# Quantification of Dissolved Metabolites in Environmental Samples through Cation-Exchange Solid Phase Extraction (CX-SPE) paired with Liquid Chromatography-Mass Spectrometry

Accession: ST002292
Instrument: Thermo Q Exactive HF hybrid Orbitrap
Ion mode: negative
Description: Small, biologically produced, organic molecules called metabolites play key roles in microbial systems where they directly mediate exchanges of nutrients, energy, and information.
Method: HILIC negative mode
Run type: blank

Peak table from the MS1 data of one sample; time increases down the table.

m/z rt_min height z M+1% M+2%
199.073 13.85 6.1e4 - - -
94.040 13.85 6.0e4 - - -
227.105 13.85 5.8e4 - - -
232.084 13.85 5.5e4 - - -
93.020 13.85 4.9e4 - - -
123.067 13.85 4.8e4 - - -
153.030 13.85 4.6e4 - - -
172.070 13.85 4.5e4 - - -
240.089 13.85 4.4e4 - - -
168.077 13.85 4.4e4 - - -
215.094 13.85 4.4e4 - - -
244.084 13.85 4.3e4 - - -
108.044 13.85 3.8e4 - - -
152.082 13.87 3.4e4 - - -
125.899 13.90 5.5e4 - - -
300.904 13.90 3.8e4 - - -
74.961 13.90 3.6e4 - - -
61.116 13.92 1.5e5 - - -
61.008 13.92 3.6e4 - - -
121.059 13.92 3.5e4 - - -
269.116 13.92 3.5e4 - - -
180.926 13.93 4.5e4 - - -
93.017 13.93 3.3e4 - - -
229.084 13.95 5.2e4 - - -
141.066 13.95 4.3e4 - - -
149.054 13.95 3.9e4 - - -
119.043 13.95 3.9e4 - - -
61.002 13.97 8.8e4 - - -
211.912 13.97 6.3e4 - - -
137.046 13.97 5.4e4 - - -
115.014 13.97 4.4e4 - - -
132.039 13.97 4.2e4 - - -
137.054 13.97 3.8e4 - - -
108.032 13.97 3.4e4 - - -
114.935 14.00 8.8e4 - - -
96.044 14.00 3.9e4 - - -
155.045 14.00 3.7e4 - - -
124.001 14.00 3.5e4 - - -
215.082 14.00 3.4e4 - - -
180.958 14.02 6.5e4 - - -
122.035 14.03 2.2e5 - - -
178.934 14.03 3.4e4 - - -
200.986 14.05 5.7e4 - - -
126.019 14.07 3.8e4 - - -
139.006 14.13 9.0e4 - - -
94.040 14.13 3.9e4 - - -
84.990 14.13 3.8e4 - - -
158.016 14.13 3.8e4 - - -
61.116 14.15 1.3e5 - - -
61.027 14.15 5.9e4 - - -
123.901 14.18 1.4e5 - - -
145.983 14.18 4.4e4 - - -
149.008 14.20 1.5e5 - - -
137.940 14.21 2.4e5 - - -
114.935 14.21 8.9e4 - - -
234.933 14.21 3.8e4 - - -
109.941 14.23 6.2e4 - - -
141.000 14.24 1.2e5 - - -
212.236 14.24 5.9e4 - - -
125.071 14.24 4.0e4 - - -
104.024 14.26 8.6e4 - - -
117.020 14.26 6.2e4 - - -
97.003 14.26 4.0e4 - - -
118.004 14.26 3.9e4 - - -
207.088 14.26 3.8e4 - - -
230.068 14.26 3.6e4 - - -
93.008 14.29 2.0e5 - - -
229.084 14.29 6.4e4 - - -
226.074 14.29 4.8e4 - - -
132.039 14.29 4.3e4 - - -
170.047 14.29 4.2e4 - - -
93.045 14.29 4.0e4 - - -
223.073 14.29 3.6e4 - - -
190.062 14.29 3.6e4 - - -
187.073 14.29 3.4e4 - - -
112.051 14.29 3.3e4 - - -
61.027 14.31 7.2e4 - - -
227.028 14.31 4.4e4 - - -
149.035 14.31 4.2e4 - - -
61.002 14.33 8.8e4 - - -
314.887 14.36 4.2e4 - - -
118.998 14.36 4.0e4 - - -
256.927 14.38 3.4e4 - - -
120.971 14.41 9.9e4 - - -
139.006 14.41 8.7e4 - - -
139.975 14.41 4.3e4 - - -
138.940 14.41 4.1e4 - - -
74.993 14.42 1.7e5 - - -
61.017 14.46 1.4e5 - - -
61.027 14.46 6.9e4 - - -
348.870 14.46 4.2e4 - - -
207.088 14.46 3.4e4 - - -
185.046 14.47 6.1e4 - - -
242.105 14.47 4.5e4 - - -
110.969 14.47 4.3e4 - - -
126.019 14.47 3.8e4 - - -
227.028 14.51 4.6e4 - - -
140.071 14.52 3.9e4 - - -
288.950 14.54 1.7e5 - - -
330.871 14.54 6.7e4 - - -
132.039 14.54 5.1e4 - - -
150.962 14.54 3.9e4 - - -
61.004 14.56 6.1e4 - - -
218.068 14.56 4.2e4 - - -
224.094 14.56 3.9e4 - - -
125.899 14.57 6.3e4 - - -
211.074 14.57 6.1e4 - - -
207.088 14.57 5.0e4 - - -
232.084 14.57 4.9e4 - - -
119.043 14.57 4.5e4 - - -
122.054 14.57 4.5e4 - - -
219.088 14.57 4.4e4 - - -
139.937 14.57 4.3e4 - - -
168.077 14.57 4.2e4 - - -
164.065 14.57 3.8e4 - - -
97.003 14.57 3.8e4 - - -
61.010 14.57 3.8e4 - - -
96.044 14.57 3.5e4 - - -
167.053 14.57 3.4e4 - - -
61.116 14.59 1.4e5 - - -
94.040 14.60 3.9e4 - - -
257.116 14.60 3.6e4 - - -
158.016 14.60 3.3e4 - - -
217.072 14.64 4.8e4 - - -
227.025 14.64 4.3e4 - - -
287.954 14.65 4.3e4 - - -
313.931 14.65 3.4e4 - - -
138.970 14.67 1.3e5 - - -
366.838 14.67 3.8e4 - - -
114.935 14.69 9.6e4 - - -
262.954 14.69 9.1e4 - - -
139.006 14.69 7.5e4 - - -
117.020 14.69 6.3e4 - - -
191.019 14.69 5.3e4 - - -
240.089 14.69 4.3e4 - - -
197.083 14.69 3.7e4 - - -
61.036 14.70 7.3e4 - - -
243.088 14.70 7.3e4 - - -
120.937 14.70 6.7e4 - - -
136.939 14.70 4.9e4 - - -
456.808 14.70 4.7e4 - - -
147.056 14.70 4.0e4 - - -
272.884 14.70 3.7e4 - - -
97.958 14.72 1.3e5 - - -
210.972 14.72 1.1e5 - - -
270.939 14.72 8.2e4 - - -
358.841 14.72 7.7e4 - - -
176.932 14.72 4.6e4 - - -
402.805 14.72 3.6e4 - - -
240.881 14.72 3.6e4 - - -
238.891 14.73 1.7e5 - - -
270.926 14.73 1.2e5 - - -
79.956 14.73 1.1e5 - - -
159.030 14.73 7.4e4 - - -
156.939 14.73 6.4e4 - - -
134.915 14.73 6.0e4 - - -
380.823 14.73 5.6e4 - - -
308.049 14.73 5.5e4 - - -
174.937 14.73 4.6e4 - - -
170.046 14.73 4.3e4 - - -
330.893 14.73 3.6e4 - - -
153.030 14.73 3.6e4 - - -
160.070 14.73 3.5e4 - - -
478.790 14.73 3.5e4 - - -
61.002 14.75 1.9e5 - - -
260.874 14.75 1.7e5 - - -
336.859 14.75 9.7e4 - - -
95.951 14.75 6.8e4 - - -
212.016 14.75 6.5e4 - - -
218.905 14.75 4.1e4 - - -
200.986 14.77 5.4e4 - - -
312.894 14.77 3.5e4 - - -
108.044 14.77 3.4e4 - - -
300.866 14.80 9.3e4 - - -
224.906 14.82 1.9e5 - - -
212.132 14.82 6.2e4 - - -
136.941 14.82 5.6e4 - - -
143.071 14.82 4.1e4 - - -
114.935 14.85 9.2e4 - - -
139.006 14.85 8.3e4 - - -
264.899 14.86 1.1e5 - - -
61.017 14.90 2.4e5 - - -
203.056 14.91 6.1e4 - - -
406.903 14.91 4.2e4 - - -
132.867 14.93 6.6e4 - - -
155.045 14.93 3.7e4 - - -
61.001 14.96 1.8e5 - - -
61.027 14.96 7.7e4 - - -
157.011 14.96 6.2e4 - - -
61.116 14.98 1.3e5 - - -
114.935 14.98 8.7e4 - - -
61.004 14.98 4.0e4 - - -
141.030 14.98 3.6e4 - - -
235.122 14.98 3.6e4 - - -
160.070 14.98 3.6e4 - - -
61.010 14.98 3.4e4 - - -
138.984 14.99 4.6e4 - - -
61.017 15.01 1.7e5 - - -
158.072 15.03 7.8e4 - - -
243.100 15.03 7.6e4 - - -
172.051 15.03 5.9e4 - - -
241.085 15.03 5.3e4 - - -
199.073 15.03 5.1e4 - - -
131.043 15.03 4.4e4 - - -
206.068 15.03 4.4e4 - - -
251.105 15.03 4.2e4 - - -
176.094 15.03 3.6e4 - - -
230.069 15.03 3.5e4 - - -
232.084 15.03 3.4e4 - - -
125.899 15.04 5.5e4 - - -
148.062 15.04 5.2e4 - - -
182.047 15.06 4.3e4 - - -
145.983 15.11 3.6e4 - - -
134.972 15.11 3.3e4 - - -
116.959 15.13 6.2e4 - - -
121.044 15.17 6.4e4 - - -
211.912 15.19 6.2e4 - - -
147.056 15.19 4.6e4 - - -
169.834 15.19 4.3e4 - - -
197.083 15.22 4.0e4 - - -
61.010 15.22 3.6e4 - - -
310.878 15.24 3.5e4 - - -
348.870 15.29 4.6e4 - - -
212.235 15.32 4.8e4 - - -
61.116 15.34 1.4e5 - - -
218.105 15.34 4.3e4 - - -
240.089 15.34 4.2e4 - - -
108.032 15.34 3.8e4 - - -
252.101 15.34 3.5e4 - - -
190.062 15.34 3.4e4 - - -
223.074 15.35 3.6e4 - - -
436.835 15.37 4.1e4 - - -
224.094 15.37 3.9e4 - - -
114.935 15.39 8.8e4 - - -
194.940 15.39 4.4e4 - - -
61.011 15.42 3.5e4 - - -
61.027 15.43 6.2e4 - - -
61.017 15.47 1.8e5 - - -
157.011 15.47 6.3e4 - - -
227.026 15.48 4.6e4 - - -
219.088 15.50 4.2e4 - - -
189.040 15.52 8.3e4 - - -
61.002 15.53 2.0e5 - - -
227.029 15.53 4.8e4 - - -
141.000 15.55 1.5e5 - - -
206.163 15.55 4.9e4 - - -
136.942 15.57 6.1e4 - - -
101.060 15.58 1.1e5 - - -
155.036 15.58 6.4e4 - - -
235.122 15.63 4.5e4 - - -
406.903 15.63 4.0e4 - - -
61.016 15.65 2.2e5 - - -
135.038 15.65 3.4e4 - - -
156.894 15.68 1.0e5 - - -
161.893 15.68 6.2e4 - - -
170.046 15.68 4.2e4 - - -
251.106 15.68 4.0e4 - - -
74.993 15.70 2.1e5 - - -
114.935 15.70 1.0e5 - - -
160.892 15.70 1.0e5 - - -
234.872 15.70 8.3e4 - - -
164.895 15.70 7.0e4 - - -
242.873 15.70 6.4e4 - - -
61.004 15.70 4.7e4 - - -
162.893 15.71 1.5e5 - - -
175.024 15.71 1.1e5 - - -
237.871 15.71 9.9e4 - - -
159.893 15.71 8.8e4 - - -
158.892 15.71 6.0e4 - - -
117.020 15.71 5.7e4 - - -
239.872 15.71 5.0e4 - - -
240.871 15.73 1.3e5 - - -
238.870 15.73 9.9e4 - - -
236.870 15.73 5.3e4 - - -
227.026 15.75 5.0e4 - - -
318.849 15.75 3.7e4 - - -
61.116 15.78 1.4e5 - - -
211.062 15.80 4.1e4 - - -
73.016 15.80 3.7e4 - - -
179.057 15.81 2.1e5 - - -
84.019 15.81 2.0e5 - - -
127.050 15.81 1.9e5 - - -
135.067 15.81 1.9e5 - - -
113.035 15.81 1.8e5 - - -
94.004 15.81 1.7e5 - - -
72.992 15.81 1.6e5 - - -
200.094 15.81 1.4e5 - - -
94.040 15.81 1.4e5 - - -
160.062 15.81 1.4e5 - - -
154.061 15.81 1.4e5 - - -
126.030 15.81 1.3e5 - - -
138.030 15.81 1.2e5 - - -
87.019 15.81 1.2e5 - - -
151.062 15.81 1.1e5 - - -
155.045 15.81 9.1e4 - - -
88.003 15.81 8.8e4 - - -
141.030 15.81 8.7e4 - - -
112.014 15.81 8.6e4 - - -
218.105 15.81 6.5e4 - - -
149.035 15.81 6.3e4 - - -
218.068 15.81 6.0e4 - - -
123.030 15.81 5.8e4 - - -
112.051 15.81 5.8e4 - - -
127.014 15.81 5.6e4 - - -
201.089 15.81 5.4e4 - - -
153.030 15.81 5.3e4 - - -
241.085 15.81 5.2e4 - - -
181.073 15.81 4.7e4 - - -
168.041 15.81 4.6e4 - - -
220.084 15.81 4.5e4 - - -
231.100 15.81 4.5e4 - - -
110.071 15.81 4.2e4 - - -
190.062 15.81 4.0e4 - - -
180.041 15.81 3.7e4 - - -
230.068 15.81 3.6e4 - - -
193.073 15.83 1.0e5 - - -
227.030 15.83 5.7e4 - - -
153.066 15.83 4.0e4 - - -
144.020 15.83 3.5e4 - - -
61.115 15.84 1.3e5 - - -
119.035 15.84 5.0e4 - - -
354.879 15.84 3.8e4 - - -
151.070 15.84 3.6e4 - - -
269.116 15.88 3.5e4 - - -
61.009 15.91 4.1e4 - - -
97.003 15.93 4.6e4 - - -
61.017 15.94 2.3e5 - - -
212.133 15.94 6.2e4 - - -
211.911 15.96 6.1e4 - - -
207.088 15.96 4.2e4 - - -
212.236 15.98 6.4e4 - - -
108.032 15.98 3.7e4 - - -
132.039 16.04 4.6e4 - - -
219.088 16.04 4.0e4 - - -
99.925 16.06 1.1e5 - - -
192.911 16.06 8.1e4 - - -
273.884 16.06 4.7e4 - - -
224.094 16.06 4.0e4 - - -
119.035 16.09 3.6e4 - - -
272.884 16.11 2.0e5 - - -
136.891 16.11 1.0e5 - - -
195.906 16.12 2.2e5 1 19 -
118.926 16.12 7.9e4 - - -
240.089 16.12 4.3e4 - - -
153.066 16.12 3.6e4 - - -
152.082 16.12 3.6e4 - - -
61.116 16.14 1.0e5 - - -
110.939 16.14 6.1e4 - - -
61.027 16.16 8.8e4 - - -
136.942 16.16 8.2e4 - - -
212.018 16.16 6.6e4 - - -
124.059 16.16 3.3e4 - - -
114.933 16.17 1.7e5 - - -
196.903 16.17 6.3e4 - - -
161.009 16.17 4.1e4 - - -
190.062 16.17 3.9e4 - - -
360.889 16.17 3.8e4 - - -
215.068 16.17 3.7e4 - - -
117.018 16.19 1.3e5 - - -
147.056 16.19 4.4e4 - - -
68.024 16.19 4.2e4 - - -
135.894 16.19 3.8e4 - - -
215.082 16.19 3.5e4 - - -
61.017 16.20 1.9e5 - - -
82.960 16.20 4.0e4 - - -
143.915 16.20 3.7e4 - - -
212.236 16.25 4.6e4 - - -
61.004 16.25 3.7e4 - - -
211.074 16.27 5.7e4 - - -
197.083 16.27 4.1e4 - - -
220.084 16.27 3.6e4 - - -
272.019 16.27 3.4e4 - - -
133.040 16.29 1.4e5 - - -
217.073 16.29 5.2e4 - - -
172.070 16.29 5.1e4 - - -
219.088 16.29 4.9e4 - - -
227.027 16.29 4.8e4 - - -
244.084 16.29 3.4e4 - - -
189.041 16.29 3.3e4 - - -
242.105 16.30 3.9e4 - - -
203.057 16.34 4.1e4 - - -
187.098 16.34 3.7e4 - - -
158.055 16.34 3.5e4 - - -
354.879 16.35 4.2e4 - - -
228.051 16.35 4.0e4 - - -
170.047 16.37 5.3e4 - - -
116.034 16.37 4.8e4 - - -
94.040 16.37 4.2e4 - - -
137.071 16.37 4.0e4 - - -
135.038 16.37 4.0e4 - - -
230.068 16.37 3.8e4 - - -
61.027 16.38 6.9e4 - - -
143.035 16.38 6.0e4 - - -
215.094 16.42 4.1e4 - - -
61.007 16.42 3.6e4 - - -
61.116 16.47 1.6e5 - - -
125.071 16.48 3.8e4 - - -
61.001 16.50 2.0e5 - - -
119.035 16.50 3.7e4 - - -
339.200 16.50 3.4e4 - - -
